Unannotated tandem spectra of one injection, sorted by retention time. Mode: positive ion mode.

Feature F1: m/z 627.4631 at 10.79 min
Peak m/z & Abund \\
158.971 & 112 \\
216.929 & 151 \\
226.961 & 184 \\
380.260 & 123 \\
389.265 & 231 \\
409.281 & 159 \\
438.301 & 120 \\
447.307 & 126 \\
467.326 & 162 \\
496.348 & 105 \\
505.351 & 240 \\
563.394 & 159 \\
621.443 & 165 \\
624.550 & 110 \\
625.339 & 107 \\
625.521 & 999 \\

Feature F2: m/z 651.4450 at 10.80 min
Peak m/z & Abund \\
226.960 & 32 \\
337.116 & 261 \\
338.120 & 68 \\
628.780 & 768 \\
629.116 & 999 \\
629.451 & 574 \\
629.785 & 243 \\
630.124 & 110 \\
648.129 & 222 \\
648.466 & 316 \\
648.798 & 156 \\
649.134 & 91 \\
649.461 & 48 \\

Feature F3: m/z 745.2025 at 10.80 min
Peak m/z & Abund \\
226.958 & 41 \\
265.973 & 24 \\
438.296 & 23 \\
728.515 & 106 \\
728.765 & 146 \\
729.018 & 152 \\
729.270 & 75 \\
729.519 & 58 \\
730.499 & 28 \\
741.533 & 39 \\
742.037 & 26 \\
742.267 & 35 \\
742.529 & 58 \\
742.713 & 45 \\
742.762 & 25 \\
742.913 & 50 \\
743.023 & 56 \\
743.115 & 69 \\
743.215 & 28 \\
743.283 & 60 \\
743.393 & 25 \\
743.524 & 78 \\
745.203 & 999 \\

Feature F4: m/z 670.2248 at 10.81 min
Peak m/z & Abund \\
117.098 & 33 \\
158.972 & 29 \\
226.959 & 64 \\
265.972 & 50 \\
385.248 & 87 \\
438.301 & 36 \\
628.777 & 105 \\
629.118 & 85 \\
629.452 & 26 \\
648.130 & 87 \\
648.466 & 106 \\
648.802 & 27 \\
666.461 & 50 \\
666.729 & 55 \\
666.975 & 53 \\
667.486 & 35 \\
667.517 & 44 \\
667.563 & 68 \\
668.461 & 42 \\
670.228 & 999 \\

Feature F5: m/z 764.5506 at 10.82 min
Peak m/z & Abund \\
409.281 & 8 \\
438.303 & 9 \\
447.309 & 6 \\
467.326 & 12 \\
496.347 & 7 \\
554.389 & 7 \\
737.525 & 7 \\
744.869 & 14 \\
745.205 & 11 \\
750.527 & 12 \\
750.779 & 15 \\
751.033 & 13 \\
751.284 & 7 \\
751.526 & 7 \\
761.294 & 7 \\
761.534 & 57 \\
761.786 & 68 \\
761.878 & 6 \\
762.036 & 60 \\
762.220 & 9 \\
762.287 & 44 \\
762.544 & 27 \\
762.784 & 15 \\
763.037 & 9 \\
764.551 & 999 \\

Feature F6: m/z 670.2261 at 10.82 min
Peak m/z & Abund \\
158.969 & 41 \\
226.958 & 75 \\
265.969 & 36 \\
385.245 & 118 \\
386.252 & 25 \\
387.258 & 25 \\
496.345 & 28 \\
554.391 & 33 \\
628.783 & 54 \\
629.112 & 53 \\
648.111 & 51 \\
648.458 & 47 \\
648.800 & 38 \\
649.131 & 39 \\
666.732 & 54 \\
666.975 & 55 \\
667.478 & 58 \\
667.570 & 43 \\
668.568 & 36 \\
670.228 & 999 \\

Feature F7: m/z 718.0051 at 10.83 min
Peak m/z & Abund \\
226.959 & 90 \\
699.493 & 68 \\
703.244 & 53 \\
703.505 & 48 \\
705.080 & 47 \\
707.894 & 60 \\
714.236 & 51 \\
714.308 & 51 \\
714.504 & 121 \\
714.754 & 55 \\
714.857 & 70 \\
715.005 & 81 \\
715.257 & 52 \\
715.496 & 166 \\
715.753 & 58 \\
715.830 & 51 \\
716.013 & 60 \\
716.297 & 155 \\
716.493 & 347 \\
718.008 & 999 \\

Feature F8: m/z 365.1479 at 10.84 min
Peak m/z & Abund \\
90.980 & 378 \\
105.039 & 24 \\
158.970 & 219 \\
163.084 & 24 \\
226.956 & 56 \\
243.107 & 55 \\
363.223 & 23 \\
365.148 & 999 \\

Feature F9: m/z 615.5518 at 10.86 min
Peak m/z & Abund \\
216.932 & 33 \\
301.190 & 91 \\
305.182 & 26 \\
305.253 & 30 \\
333.213 & 35 \\
333.287 & 81 \\
613.503 & 44 \\
613.559 & 29 \\
615.550 & 999 \\

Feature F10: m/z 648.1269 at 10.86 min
Peak m/z & Abund \\
226.961 & 19 \\
318.188 & 14 \\
337.116 & 146 \\
338.115 & 22 \\
389.264 & 12 \\
409.283 & 12 \\
438.294 & 17 \\
496.343 & 17 \\
628.781 & 105 \\
629.115 & 91 \\
629.447 & 62 \\
644.706 & 22 \\
644.953 & 17 \\
645.445 & 16 \\
645.527 & 28 \\
648.127 & 999 \\

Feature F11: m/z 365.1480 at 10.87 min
Peak m/z & Abund \\
90.980 & 450 \\
158.971 & 300 \\
226.960 & 161 \\
243.105 & 57 \\
363.231 & 38 \\
365.148 & 999 \\

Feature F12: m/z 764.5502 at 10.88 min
Peak m/z & Abund \\
226.959 & 5 \\
380.257 & 6 \\
409.284 & 6 \\
438.302 & 11 \\
447.309 & 6 \\
467.325 & 7 \\
496.349 & 9 \\
525.365 & 7 \\
554.389 & 7 \\
679.481 & 6 \\
737.530 & 5 \\
750.523 & 5 \\
750.780 & 10 \\
751.026 & 9 \\
761.037 & 6 \\
761.284 & 8 \\
761.535 & 34 \\
761.786 & 50 \\
762.036 & 43 \\
762.288 & 24 \\
762.536 & 23 \\
762.782 & 8 \\
762.872 & 6 \\
763.025 & 8 \\
764.551 & 999 \\

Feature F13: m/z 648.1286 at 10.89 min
Peak m/z & Abund \\
226.961 & 6 \\
337.115 & 60 \\
338.121 & 14 \\
351.240 & 7 \\
447.305 & 7 \\
505.355 & 7 \\
628.780 & 24 \\
629.117 & 23 \\
629.455 & 12 \\
644.707 & 7 \\
645.526 & 10 \\
645.796 & 6 \\
648.128 & 999 \\

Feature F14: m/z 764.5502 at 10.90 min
Peak m/z & Abund \\
389.265 & 5 \\
409.280 & 9 \\
438.300 & 8 \\
447.306 & 5 \\
467.323 & 10 \\
496.344 & 6 \\
496.848 & 7 \\
525.366 & 5 \\
525.869 & 6 \\
554.390 & 5 \\
583.410 & 5 \\
737.522 & 6 \\
750.524 & 6 \\
750.778 & 6 \\
761.280 & 7 \\
761.537 & 26 \\
761.787 & 40 \\
762.035 & 35 \\
762.289 & 22 \\
762.535 & 16 \\
762.785 & 7 \\
762.869 & 6 \\
763.028 & 8 \\
764.551 & 999 \\

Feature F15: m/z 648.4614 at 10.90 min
Peak m/z & Abund \\
117.096 & 7 \\
337.116 & 48 \\
338.118 & 8 \\
351.236 & 5 \\
380.263 & 7 \\
389.262 & 9 \\
409.284 & 5 \\
438.306 & 7 \\
447.311 & 6 \\
628.781 & 16 \\
629.114 & 13 \\
629.454 & 8 \\
645.440 & 5 \\
645.490 & 6 \\
648.463 & 999 \\

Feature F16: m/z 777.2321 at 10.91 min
Peak m/z & Abund \\
117.095 & 586 \\
157.128 & 445 \\
175.140 & 514 \\
351.234 & 509 \\
380.258 & 727 \\
389.265 & 674 \\
409.280 & 880 \\
438.299 & 968 \\
438.805 & 487 \\
447.309 & 629 \\
467.324 & 887 \\
467.826 & 426 \\
496.347 & 999 \\
496.847 & 669 \\
505.348 & 702 \\
525.370 & 681 \\
525.866 & 553 \\
554.388 & 493 \\
554.895 & 426 \\
563.391 & 617 \\
621.436 & 684 \\
679.482 & 856 \\
737.525 & 942 \\
738.526 & 424 \\
773.544 & 619 \\
773.884 & 470 \\
774.547 & 562 \\
775.546 & 594 \\

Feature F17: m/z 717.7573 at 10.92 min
Peak m/z & Abund \\
226.960 & 45 \\
583.404 & 38 \\
705.095 & 37 \\
708.093 & 44 \\
714.102 & 47 \\
714.257 & 75 \\
714.516 & 73 \\
714.670 & 40 \\
714.756 & 65 \\
714.847 & 44 \\
715.004 & 88 \\
715.495 & 61 \\
715.576 & 85 \\
715.767 & 41 \\
716.000 & 59 \\
716.079 & 38 \\
716.168 & 36 \\
716.237 & 73 \\
717.758 & 999 \\

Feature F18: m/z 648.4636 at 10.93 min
Peak m/z & Abund \\
226.959 & 5 \\
337.116 & 45 \\
338.123 & 6 \\
380.257 & 5 \\
389.269 & 6 \\
438.298 & 7 \\
447.309 & 7 \\
505.341 & 5 \\
563.400 & 6 \\
621.439 & 5 \\
645.531 & 8 \\
648.463 & 999 \\

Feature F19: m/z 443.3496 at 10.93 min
Peak m/z & Abund \\
177.033 & 18 \\
179.075 & 23 \\
259.046 & 54 \\
289.129 & 19 \\
315.107 & 17 \\
333.119 & 22 \\
371.174 & 22 \\
389.185 & 76 \\
441.337 & 27 \\
443.349 & 999 \\

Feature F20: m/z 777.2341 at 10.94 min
Peak m/z & Abund \\
117.095 & 760 \\
157.111 & 410 \\
175.139 & 506 \\
186.131 & 495 \\
371.255 & 420 \\
380.261 & 689 \\
389.263 & 421 \\
409.282 & 867 \\
438.302 & 921 \\
438.805 & 609 \\
447.307 & 970 \\
467.325 & 999 \\
467.829 & 753 \\
496.345 & 838 \\
496.852 & 464 \\
505.351 & 754 \\
525.369 & 662 \\
525.870 & 437 \\
554.391 & 478 \\
621.440 & 602 \\
679.483 & 775 \\
737.527 & 906 \\
738.527 & 459 \\
761.786 & 407 \\
773.550 & 603 \\
773.882 & 449 \\
774.547 & 458 \\
775.542 & 701 \\

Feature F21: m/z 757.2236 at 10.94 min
Peak m/z & Abund \\
117.096 & 161 \\
323.209 & 207 \\
324.216 & 231 \\
380.260 & 184 \\
409.285 & 232 \\
438.302 & 324 \\
447.307 & 165 \\
467.323 & 235 \\
467.825 & 145 \\
496.348 & 155 \\
525.367 & 257 \\
554.391 & 217 \\
739.520 & 253 \\
739.772 & 358 \\
740.274 & 128 \\
753.533 & 169 \\
754.032 & 376 \\
754.198 & 189 \\
754.283 & 588 \\
754.527 & 999 \\
754.724 & 456 \\
754.782 & 386 \\
754.913 & 349 \\
755.036 & 155 \\
755.126 & 155 \\
755.200 & 132 \\
755.267 & 132 \\
755.532 & 379 \\

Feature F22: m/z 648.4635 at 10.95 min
Peak m/z & Abund \\
337.115 & 18 \\
389.263 & 6 \\
447.304 & 5 \\
648.463 & 999 \\

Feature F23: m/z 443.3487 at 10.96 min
Peak m/z & Abund \\
179.076 & 40 \\
259.044 & 39 \\
315.107 & 30 \\
333.120 & 48 \\
389.184 & 62 \\
441.334 & 21 \\
443.348 & 999 \\

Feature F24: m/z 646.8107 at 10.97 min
Peak m/z & Abund \\
317.186 & 548 \\
337.117 & 999 \\
389.264 & 557 \\
409.277 & 341 \\
438.297 & 340 \\
447.302 & 570 \\
496.348 & 426 \\
505.348 & 845 \\
525.368 & 338 \\
563.389 & 547 \\
621.439 & 656 \\
643.505 & 447 \\
644.463 & 398 \\
644.513 & 398 \\
644.707 & 359 \\

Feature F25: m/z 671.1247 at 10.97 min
Peak m/z & Abund \\
265.973 & 49 \\
648.129 & 990 \\
648.462 & 999 \\
648.796 & 690 \\
649.132 & 310 \\
649.467 & 116 \\
649.800 & 38 \\
669.474 & 77 \\

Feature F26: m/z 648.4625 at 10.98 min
Peak m/z & Abund \\
337.116 & 9 \\
648.463 & 999 \\

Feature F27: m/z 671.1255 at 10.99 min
Peak m/z & Abund \\
226.960 & 40 \\
648.128 & 925 \\
648.462 & 999 \\
648.798 & 618 \\
649.129 & 360 \\
649.465 & 94 \\
649.802 & 41 \\
669.472 & 72 \\

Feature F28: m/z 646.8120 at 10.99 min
Peak m/z & Abund \\
117.094 & 280 \\
175.140 & 261 \\
313.208 & 344 \\
337.116 & 999 \\
380.256 & 295 \\
389.264 & 390 \\
409.278 & 449 \\
438.299 & 486 \\
438.809 & 357 \\
447.307 & 375 \\
467.325 & 496 \\
496.347 & 316 \\
496.852 & 372 \\
505.353 & 343 \\
525.365 & 297 \\
563.395 & 464 \\
621.440 & 555 \\
644.458 & 260 \\

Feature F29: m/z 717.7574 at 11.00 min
Peak m/z & Abund \\
226.961 & 45 \\
648.130 & 44 \\
648.464 & 56 \\
699.482 & 43 \\
708.086 & 38 \\
714.264 & 31 \\
714.509 & 81 \\
714.752 & 31 \\
714.883 & 33 \\
714.992 & 44 \\
715.257 & 56 \\
715.497 & 101 \\
715.583 & 31 \\
715.749 & 41 \\
715.820 & 31 \\
715.996 & 45 \\
716.166 & 51 \\
717.758 & 999 \\

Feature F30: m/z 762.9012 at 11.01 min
Peak m/z & Abund \\
226.959 & 844 \\
380.262 & 622 \\
389.264 & 588 \\
409.283 & 639 \\
409.783 & 506 \\
438.304 & 629 \\
447.304 & 544 \\
467.325 & 999 \\
496.346 & 790 \\
505.343 & 546 \\
525.367 & 576 \\
621.442 & 506 \\
750.528 & 532 \\
750.772 & 621 \\
751.026 & 495 \\
759.542 & 766 \\
760.034 & 599 \\
760.200 & 571 \\
760.537 & 965 \\
760.884 & 534 \\
761.045 & 604 \\
761.296 & 726 \\

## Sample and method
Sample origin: Homo sapiens
MS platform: impact
Method: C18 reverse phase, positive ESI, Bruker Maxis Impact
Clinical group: type 1 diabetes
Extract: methanol-water (1:1)
Material: feces
Dataset: SEED Grants - - Fecal
